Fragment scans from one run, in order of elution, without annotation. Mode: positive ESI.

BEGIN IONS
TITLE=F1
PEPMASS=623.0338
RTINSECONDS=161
125.991 11
269.936 14
287.948 10
289.943 19
311.947 10
329.959 9
331.954 22
351.962 21
393.971 38
413.976 25
415.973 18
455.988 24
475.993 32
477.990 35
540.006 67
541.009 9
558.017 27
623.031 100
END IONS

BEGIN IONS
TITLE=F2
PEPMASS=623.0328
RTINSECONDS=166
125.991 11
269.938 10
289.943 14
331.954 21
333.951 8
351.960 15
353.956 8
393.971 40
413.977 22
415.972 20
455.987 24
457.983 9
475.995 21
477.989 34
540.008 66
541.010 8
558.016 27
623.033 100
END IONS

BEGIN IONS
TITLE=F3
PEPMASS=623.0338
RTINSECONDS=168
125.992 10
269.937 9
289.943 16
290.927 11
311.948 8
331.953 26
351.959 16
353.956 9
393.971 37
413.978 27
415.973 17
455.988 26
475.995 28
477.990 43
540.006 69
541.011 10
558.017 24
623.032 100
END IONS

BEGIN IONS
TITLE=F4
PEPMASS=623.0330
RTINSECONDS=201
125.992 16
269.937 16
289.944 25
290.927 11
331.954 33
351.961 25
353.956 14
393.971 46
413.977 26
415.973 24
455.988 36
457.985 12
475.994 38
477.990 48
540.006 88
541.012 12
558.018 28
623.033 100
END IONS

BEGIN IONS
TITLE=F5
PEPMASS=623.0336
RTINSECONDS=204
125.992 13
269.937 12
289.944 20
290.927 12
311.947 11
329.960 11
331.954 28
351.960 23
393.971 46
413.977 30
415.972 21
455.988 29
475.994 37
477.989 43
540.006 84
541.009 13
558.016 27
623.032 100
END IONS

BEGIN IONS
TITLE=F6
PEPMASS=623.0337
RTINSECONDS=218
125.992 10
269.938 10
289.944 13
290.932 10
309.953 9
331.953 23
351.960 18
353.956 9
393.970 35
413.977 22
415.973 22
455.988 26
475.995 27
477.990 42
540.006 68
541.009 10
558.018 25
623.032 100
END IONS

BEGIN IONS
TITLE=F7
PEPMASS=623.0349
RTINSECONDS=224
125.992 12
269.936 11
287.947 11
289.944 19
290.927 13
331.955 26
351.961 20
353.957 11
393.971 46
413.978 28
415.972 21
455.988 30
475.995 34
477.990 45
540.007 83
541.013 11
558.017 34
623.031 100
END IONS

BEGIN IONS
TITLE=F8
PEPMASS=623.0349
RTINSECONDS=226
125.991 12
269.937 8
287.947 9
289.944 11
291.940 12
311.947 8
331.955 21
351.960 18
393.971 41
413.978 23
415.971 18
455.987 23
457.986 11
475.993 28
477.990 40
540.007 68
558.017 26
623.031 100
END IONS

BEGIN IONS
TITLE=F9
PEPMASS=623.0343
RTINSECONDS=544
125.991 16
269.938 15
274.934 10
287.948 10
289.943 17
290.926 11
331.955 26
351.961 17
393.971 41
413.977 26
415.972 22
455.987 27
457.981 10
475.994 30
477.989 46
540.005 71
558.018 27
623.031 100
END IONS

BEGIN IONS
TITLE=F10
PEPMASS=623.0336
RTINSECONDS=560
125.992 13
269.937 14
289.943 16
290.926 9
311.947 9
331.955 23
351.960 18
353.955 11
393.970 37
413.978 20
415.973 20
455.990 29
457.987 9
475.994 33
477.991 39
540.007 66
558.017 27
623.032 100
END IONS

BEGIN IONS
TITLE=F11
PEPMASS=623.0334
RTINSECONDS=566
125.992 14
155.011 36
269.938 16
287.947 11
289.943 20
297.242 20
331.953 32
351.961 21
393.971 41
413.976 25
415.972 20
455.988 26
475.994 35
477.989 45
540.006 80
541.011 11
558.017 28
623.031 100
END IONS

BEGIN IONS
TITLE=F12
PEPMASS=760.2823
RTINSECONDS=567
98.984 8
121.102 5
155.010 52
156.013 4
211.037 6
219.211 4
229.048 6
234.976 12
237.221 11
291.003 11
311.258 100
312.262 15
434.267 5
447.252 6
619.262 5
760.282 94
END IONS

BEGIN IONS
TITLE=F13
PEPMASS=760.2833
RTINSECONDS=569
98.984 10
121.101 3
135.117 5
155.010 65
211.036 7
219.211 6
229.047 5
234.976 10
237.221 12
291.003 15
296.028 4
309.014 4
311.258 100
312.261 18
434.266 6
447.250 5
619.264 5
760.281 99
END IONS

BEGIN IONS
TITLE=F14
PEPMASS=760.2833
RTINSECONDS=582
98.984 11
135.117 5
155.010 81
199.070 11
211.036 9
219.210 7
229.048 8
234.976 13
237.223 11
291.004 9
311.258 93
312.261 15
434.265 6
619.263 8
760.283 100
END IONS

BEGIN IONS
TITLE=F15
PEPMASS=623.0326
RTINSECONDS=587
125.993 11
155.010 14
269.936 13
289.943 16
290.928 12
299.259 33
331.954 27
333.949 12
351.961 20
393.971 42
413.977 27
415.973 25
455.988 32
475.994 36
477.991 42
540.006 71
558.017 27
623.031 100
END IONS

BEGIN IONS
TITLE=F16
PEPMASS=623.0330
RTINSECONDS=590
125.992 11
155.011 25
269.936 12
289.942 19
290.926 13
299.258 47
331.955 27
351.962 20
393.969 40
413.977 25
415.973 21
435.250 13
455.986 27
475.995 28
477.990 45
540.006 76
558.015 28
623.030 100
END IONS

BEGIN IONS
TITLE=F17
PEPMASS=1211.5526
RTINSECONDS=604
142.026 14
155.011 3
311.258 76
312.262 13
391.225 12
434.267 64
435.271 11
436.275 3
447.251 32
448.255 9
465.262 38
466.265 10
606.279 98
607.283 26
608.286 5
1211.549 100
END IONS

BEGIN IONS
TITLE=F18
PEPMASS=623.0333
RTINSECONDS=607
125.991 10
155.011 16
269.937 11
289.943 17
290.929 11
291.938 10
311.260 11
331.954 29
351.961 16
393.972 38
413.977 21
415.973 17
455.988 30
475.994 28
477.988 34
540.006 69
558.014 31
623.030 100
END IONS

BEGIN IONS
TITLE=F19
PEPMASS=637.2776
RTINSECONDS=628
83.086 4
95.085 7
98.984 10
109.101 4
121.101 4
155.010 48
211.038 4
229.047 6
234.977 5
247.057 6
311.258 100
312.262 17
313.273 28
447.250 7
449.265 8
465.260 4
467.275 6
637.275 5
END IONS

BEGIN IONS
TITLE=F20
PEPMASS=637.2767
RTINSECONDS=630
81.069 4
95.086 6
97.101 4
98.984 13
109.101 4
155.010 39
173.019 4
229.048 5
234.977 3
247.059 5
311.258 100
312.262 18
313.273 19
447.251 4
449.267 6
467.277 4
619.262 4
637.273 4
END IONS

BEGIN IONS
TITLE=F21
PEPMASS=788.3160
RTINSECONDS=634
95.084 4
98.984 12
155.010 82
173.022 8
211.037 6
234.977 20
247.241 5
265.253 19
271.227 11
291.002 9
309.014 9
339.289 23
373.173 9
414.216 20
788.314 100
END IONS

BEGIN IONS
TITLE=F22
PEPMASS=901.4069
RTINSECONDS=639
412.104 19
413.106 4
440.101 8
485.121 6
503.130 8
596.288 4
624.281 10
711.310 4
899.408 5
901.406 100
END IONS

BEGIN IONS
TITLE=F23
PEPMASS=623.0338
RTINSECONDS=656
125.992 12
155.010 14
269.937 12
289.942 15
290.927 11
329.958 11
331.954 27
351.960 16
353.954 11
393.970 42
413.977 26
415.971 21
455.987 30
475.993 32
477.990 42
540.006 74
558.015 27
623.031 100
END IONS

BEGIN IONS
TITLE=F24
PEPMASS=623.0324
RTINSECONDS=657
269.937 13
289.944 18
290.927 10
291.939 11
331.954 20
333.951 14
351.959 15
393.970 41
413.977 22
415.973 18
455.986 29
457.984 15
475.994 29
477.990 44
540.007 75
541.010 10
558.015 29
623.032 100
END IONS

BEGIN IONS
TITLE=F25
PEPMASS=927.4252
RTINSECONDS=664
398.086 3
412.103 19
413.107 4
440.099 7
485.121 9
503.130 10
622.301 2
650.297 8
651.299 4
925.426 5
927.422 100
END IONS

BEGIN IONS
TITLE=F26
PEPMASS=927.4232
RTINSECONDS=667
112.076 2
199.015 2
398.088 3
412.104 21
413.107 4
440.100 8
485.121 10
503.131 9
622.298 3
650.297 10
651.302 3
737.330 3
925.428 6
927.421 100
END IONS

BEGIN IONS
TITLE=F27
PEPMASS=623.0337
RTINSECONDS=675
95.085 8
142.026 7
155.011 72
229.049 6
313.274 7
327.290 100
328.294 18
393.971 6
407.255 8
415.972 6
450.297 22
463.283 12
475.993 6
477.990 14
481.295 17
540.006 30
558.015 7
623.031 80
END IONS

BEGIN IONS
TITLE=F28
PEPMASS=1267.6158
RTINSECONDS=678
142.027 5
155.010 20
265.252 19
327.023 11
339.290 40
340.293 9
370.066 8
419.256 55
420.260 9
462.298 38
463.299 7
475.283 8
480.309 8
591.269 6
634.311 100
635.315 24
636.318 5
1267.615 94
END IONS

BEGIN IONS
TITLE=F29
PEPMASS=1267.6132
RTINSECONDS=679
339.289 8
419.256 13
462.299 13
463.302 3
480.307 6
591.270 4
634.312 100
635.314 25
636.318 6
1267.610 68
END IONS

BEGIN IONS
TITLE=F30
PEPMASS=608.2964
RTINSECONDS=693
95.086 5
98.984 14
155.011 29
173.021 13
216.064 7
234.977 15
278.020 4
291.002 5
313.274 100
314.279 19
590.285 6
608.295 68
END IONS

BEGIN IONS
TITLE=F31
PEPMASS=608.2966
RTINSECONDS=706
98.984 18
155.011 32
173.022 18
216.064 5
234.976 11
313.274 100
314.277 20
608.295 64
END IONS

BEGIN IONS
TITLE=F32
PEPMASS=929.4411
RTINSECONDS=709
199.018 2
311.257 2
370.094 2
398.092 4
412.105 21
413.107 5
440.101 10
452.277 2
485.122 10
486.123 3
503.132 12
504.134 4
624.317 3
652.314 10
653.315 3
739.343 3
927.445 7
929.440 100
END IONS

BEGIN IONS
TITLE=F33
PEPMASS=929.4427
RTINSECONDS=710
112.075 3
370.096 2
398.090 3
412.104 22
413.107 3
440.100 10
441.101 2
452.277 2
485.120 10
486.119 2
503.131 10
504.133 2
624.316 4
652.312 11
653.314 4
739.344 3
927.443 7
929.438 100
END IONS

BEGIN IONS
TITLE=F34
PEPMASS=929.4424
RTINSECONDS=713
112.075 2
199.016 2
370.092 3
398.089 4
412.104 21
413.109 3
440.099 9
485.121 9
503.131 11
504.133 2
624.320 2
652.315 9
653.315 3
739.345 3
926.517 4
927.440 7
929.439 100
END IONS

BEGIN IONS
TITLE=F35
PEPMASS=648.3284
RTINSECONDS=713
81.070 4
95.086 7
97.101 4
98.984 28
109.102 4
155.010 90
173.021 23
234.977 5
252.987 8
261.258 6
279.269 12
322.311 6
327.024 5
353.306 15
354.310 4
433.270 6
476.313 10
648.326 100
END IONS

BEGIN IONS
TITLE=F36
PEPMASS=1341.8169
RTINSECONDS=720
191.103 4
260.124 10
278.135 34
299.258 5
393.312 11
411.323 10
432.211 8
440.277 5
450.220 100
451.223 20
453.333 39
454.337 9
625.419 14
626.421 4
712.449 10
902.542 29
903.544 13
1341.810 94
END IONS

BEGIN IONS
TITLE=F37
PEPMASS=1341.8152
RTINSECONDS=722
260.126 7
278.135 28
393.312 8
411.321 9
432.208 6
440.278 5
450.219 100
451.223 16
452.228 4
453.332 38
454.335 9
625.417 15
626.418 4
712.447 9
713.451 4
902.542 28
903.546 12
1341.809 87
END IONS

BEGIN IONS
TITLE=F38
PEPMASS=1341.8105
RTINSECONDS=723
191.102 4
260.125 8
278.136 32
393.313 7
411.322 11
432.210 8
440.276 5
441.333 4
450.220 100
451.223 19
453.333 38
454.336 10
625.417 14
626.422 5
712.451 8
902.544 27
903.546 11
1341.810 85
END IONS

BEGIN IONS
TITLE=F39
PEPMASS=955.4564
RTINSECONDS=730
112.075 2
398.088 5
410.109 3
412.104 24
413.107 5
440.098 12
441.100 2
485.120 12
486.125 2
499.137 2
503.131 15
504.136 3
650.333 4
678.329 10
679.330 5
765.359 3
953.459 6
955.452 100
END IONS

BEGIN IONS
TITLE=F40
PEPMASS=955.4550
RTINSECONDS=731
112.076 2
398.088 4
410.109 2
412.104 25
413.107 4
426.083 2
440.099 11
441.103 2
485.121 11
486.124 3
503.131 13
504.135 4
650.333 3
678.328 11
679.332 5
765.360 4
953.460 6
955.454 100
END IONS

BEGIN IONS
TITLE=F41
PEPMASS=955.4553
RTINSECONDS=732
241.027 2
370.093 3
398.090 4
410.109 2
412.104 25
413.107 5
440.100 11
441.101 2
485.122 11
486.124 3
503.131 13
504.133 2
650.332 3
678.328 11
679.330 4
765.357 3
953.457 7
955.453 100
END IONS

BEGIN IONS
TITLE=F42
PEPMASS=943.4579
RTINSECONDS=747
313.274 14
314.278 10
315.281 4
398.091 4
412.104 25
413.106 4
440.099 11
454.293 6
455.296 4
456.299 4
485.121 11
503.131 11
638.331 4
666.327 10
667.333 4
753.363 4
941.461 6
943.453 100
END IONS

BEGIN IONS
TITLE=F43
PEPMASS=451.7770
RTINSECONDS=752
81.070 3
85.101 3
95.085 6
109.101 4
216.063 4
282.279 11
313.274 100
314.278 13
393.240 5
436.282 12
END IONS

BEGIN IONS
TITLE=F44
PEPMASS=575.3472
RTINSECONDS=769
165.103 13
183.113 54
184.116 6
245.069 33
246.072 3
263.079 100
264.082 8
575.344 59
END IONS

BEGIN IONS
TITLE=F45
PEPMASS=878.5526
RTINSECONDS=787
155.011 3
216.063 4
296.295 5
327.290 76
328.294 14
450.297 4
468.308 100
469.311 21
470.315 3
END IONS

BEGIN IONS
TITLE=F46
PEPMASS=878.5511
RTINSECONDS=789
216.063 5
296.295 4
327.290 71
328.294 16
407.257 3
450.299 4
468.308 100
469.312 24
470.315 4
END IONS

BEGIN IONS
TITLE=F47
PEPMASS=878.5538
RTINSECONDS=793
216.063 4
296.294 5
327.289 62
328.293 13
450.296 4
468.308 100
469.311 20
END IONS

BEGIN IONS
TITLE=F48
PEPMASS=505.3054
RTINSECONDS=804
81.033 5
104.107 13
132.103 3
137.046 100
138.049 5
152.057 28
153.041 42
233.068 3
369.263 3
END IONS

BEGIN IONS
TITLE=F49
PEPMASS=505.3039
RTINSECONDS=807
81.034 16
104.107 93
105.110 3
110.034 4
132.102 15
137.046 68
138.048 5
152.057 6
153.041 100
154.044 5
233.067 9
END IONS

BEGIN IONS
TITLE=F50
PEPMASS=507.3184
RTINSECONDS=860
81.033 3
137.046 100
138.049 5
152.057 16
153.041 47
367.321 4
END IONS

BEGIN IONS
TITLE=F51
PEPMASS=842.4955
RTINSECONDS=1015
121.101 4
142.026 4
155.010 13
219.211 3
237.221 5
279.075 5
280.263 3
311.258 100
312.262 18
434.267 4
683.461 4
842.493 51
END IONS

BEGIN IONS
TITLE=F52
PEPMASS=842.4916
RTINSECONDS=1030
135.117 3
155.010 18
237.222 6
279.074 4
280.265 4
311.258 100
312.261 19
434.266 6
683.468 5
842.493 55
END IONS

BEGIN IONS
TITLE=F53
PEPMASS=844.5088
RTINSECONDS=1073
83.085 5
109.102 5
142.026 6
155.011 32
237.221 11
279.074 10
280.262 6
285.242 6
299.260 6
311.258 20
313.274 100
314.278 23
339.289 15
434.269 7
685.478 6
716.519 7
842.493 8
844.508 85
END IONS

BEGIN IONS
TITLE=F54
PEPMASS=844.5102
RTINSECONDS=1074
83.085 3
95.086 5
142.026 4
155.010 21
237.221 5
279.073 10
285.243 5
299.258 6
311.259 18
313.274 100
314.278 17
339.291 15
434.265 6
685.482 5
844.509 68
END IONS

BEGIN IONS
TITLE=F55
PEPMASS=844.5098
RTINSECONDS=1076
81.069 3
95.086 3
109.101 4
142.026 4
155.010 20
237.220 5
279.074 4
280.264 3
299.257 4
311.258 20
312.262 5
313.274 100
314.278 16
339.289 11
434.266 7
685.482 5
842.493 6
844.508 63
END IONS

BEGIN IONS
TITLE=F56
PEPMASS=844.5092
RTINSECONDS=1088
95.085 4
142.027 3
155.011 20
237.221 7
280.264 4
285.243 3
299.258 4
311.257 19
312.263 5
313.274 100
314.278 23
339.289 5
434.269 6
685.482 6
844.509 75
END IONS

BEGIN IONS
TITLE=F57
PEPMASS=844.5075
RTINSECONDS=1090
155.010 24
237.222 8
279.075 4
280.264 4
299.258 3
311.258 20
312.261 5
313.274 100
314.278 21
339.292 4
434.267 6
685.479 8
844.510 70
END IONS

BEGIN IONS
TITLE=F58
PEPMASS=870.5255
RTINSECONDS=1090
81.070 4
95.085 7
155.010 22
237.222 9
311.259 29
313.273 7
339.291 100
340.294 22
434.266 6
711.492 5
870.523 73
END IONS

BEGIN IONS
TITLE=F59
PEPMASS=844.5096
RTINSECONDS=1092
81.070 3
95.086 4
115.087 3
142.027 4
155.010 22
237.222 5
280.265 4
299.258 3
311.258 20
312.260 4
313.274 100
314.278 20
339.290 5
434.265 6
685.478 7
844.507 71
END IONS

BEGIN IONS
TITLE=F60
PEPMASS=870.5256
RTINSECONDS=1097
95.084 4
142.026 4
155.010 27
237.221 8
280.263 5
311.259 26
312.261 5
339.289 100
340.292 21
434.266 7
711.494 8
870.523 79
END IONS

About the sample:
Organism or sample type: Vibrio coralliilyticus
Mass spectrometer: impact II
Study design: Reference dataset of bacterial culture extracts contributed to the microbeMASST library. It includes Burkholderia thailandensis isolates grown in culture and Vibrio coralliilyticus and Pseudoalteromonas strains isolated from coral. Culture medium blanks are included.
Extract: fresh (wet) material
Material: bacterial culture from coral isolate
Keywords: microbeMAAST, Burkholderia, Virbrio
